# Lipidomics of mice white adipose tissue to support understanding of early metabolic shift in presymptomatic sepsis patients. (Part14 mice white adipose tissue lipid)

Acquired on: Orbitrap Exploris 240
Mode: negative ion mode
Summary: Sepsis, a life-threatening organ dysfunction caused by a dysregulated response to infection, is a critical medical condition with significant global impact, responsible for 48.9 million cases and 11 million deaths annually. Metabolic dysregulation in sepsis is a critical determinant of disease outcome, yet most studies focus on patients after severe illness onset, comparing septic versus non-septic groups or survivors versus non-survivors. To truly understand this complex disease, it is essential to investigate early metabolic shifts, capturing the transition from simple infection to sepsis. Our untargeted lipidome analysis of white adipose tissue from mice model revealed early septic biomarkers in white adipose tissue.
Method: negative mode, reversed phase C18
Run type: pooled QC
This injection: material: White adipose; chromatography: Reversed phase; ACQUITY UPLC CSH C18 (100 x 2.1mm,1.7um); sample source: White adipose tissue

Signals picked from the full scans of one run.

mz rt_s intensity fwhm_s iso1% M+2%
851.110 243 1.6e6 4 42 20
850.111 243 1.6e6 4 - -
444.106 243 1.2e6 4 18 88
203.087 243 8.5e5 6 - -
711.148 243 6.7e5 6 - -
663.088 243 4.0e5 5 63 49
448.099 243 4.0e5 3 - -
203.074 243 3.5e5 7 - -
748.146 244 3.7e6 6 73 56
821.115 244 3.3e6 4 75 65
523.060 244 7.7e5 4 44 24
1371.309 244 4.9e5 3 135 -
1058.327 244 4.1e5 6 72 -
235.926 244 4.1e5 31 - -
920.034 244 4.0e5 4 53 42
774.039 244 3.6e6 6 64 87
725.122 244 2.5e6 8 - -
713.147 244 4.6e5 6 65 -
203.082 244 3.6e5 5 - -
249.978 244 3.6e5 38 - -
755.114 245 2.1e6 7 66 47
814.014 245 4.2e5 3 - -
731.156 246 2.6e6 3 - -
732.155 246 2.1e6 4 71 32
727.122 246 6.5e5 10 - -
646.131 246 5.4e5 13 - -
535.098 246 3.9e5 5 45 32
922.077 247 1.1e6 5 82 100
935.107 247 6.8e5 8 75 65
903.152 247 6.4e5 4 79 58
932.105 247 4.9e5 6 - -
933.107 247 4.8e5 5 74 -
809.037 248 2.6e6 6 - -
1422.257 248 5.5e5 4 88 73
947.180 248 4.9e5 5 86 -
869.166 248 4.1e5 6 71 97
1084.346 248 4.1e5 3 64 -
1420.263 248 3.8e5 4 101 -
868.048 248 3.5e5 5 82 86
746.167 248 3.3e5 4 - -
593.122 248 2.5e6 4 53 -
461.116 248 2.3e6 5 39 23
719.149 248 2.0e6 5 67 67
445.084 248 1.9e6 10 38 24
224.027 248 1.8e6 5 9 5
298.047 248 1.7e6 5 - -
371.066 248 1.7e6 5 30 18
225.025 248 1.2e6 5 - -
299.043 248 1.1e6 5 21 -
611.133 248 6.0e5 8 61 49
299.027 248 4.9e5 8 - -
669.119 249 2.1e6 5 59 44
1360.278 249 4.2e5 5 126 -
655.068 250 2.8e6 5 - -
656.069 250 1.9e6 4 - -
657.066 250 1.4e6 5 40 19
859.111 250 1.2e6 5 68 51
781.094 250 7.8e5 5 64 91
816.077 250 6.5e5 6 81 -
791.123 250 4.9e5 4 64 60
1350.248 250 4.5e5 5 113 -
728.116 250 4.1e5 12 - -
768.109 250 2.6e6 5 67 41
667.194 250 1.4e6 4 57 32
844.035 250 1.1e6 5 67 57
834.005 250 1.1e6 5 72 96
815.081 250 7.4e5 5 - -
357.013 250 5.1e5 6 37 26
666.197 250 3.8e5 4 - -
645.131 251 9.1e5 12 - -
1290.263 251 7.8e5 5 120 -
1300.293 251 6.5e5 4 120 -
711.161 251 6.4e5 5 68 -
772.135 251 4.4e5 5 54 67
782.161 251 3.4e5 5 - -
752.047 252 1.8e6 5 34 13
740.021 252 1.5e6 5 46 40
738.021 252 1.3e6 5 47 -
754.079 252 8.6e5 7 70 65
647.129 252 7.1e5 12 52 26
744.048 253 1.9e6 7 67 77
713.146 253 1.2e6 4 66 35
726.122 253 1.1e6 7 72 -
734.018 254 1.6e6 5 57 94
724.148 254 3.8e5 9 - -
804.014 255 4.5e5 10 62 81
219.845 255 3.8e5 10 - -
579.070 256 1.0e6 5 - -
654.302 256 3.8e5 5 28 -
873.162 256 3.7e5 5 69 -
581.068 256 3.5e5 5 43 -
828.094 256 2.1e6 5 65 48
669.120 256 1.4e6 9 55 42
846.010 256 4.7e5 5 55 66
894.063 256 4.5e5 5 82 91
879.194 256 4.1e5 4 82 64
746.167 256 3.6e5 4 62 -
805.174 256 3.4e5 4 - -
595.101 257 1.4e6 7 51 34
371.066 257 1.0e6 5 32 19
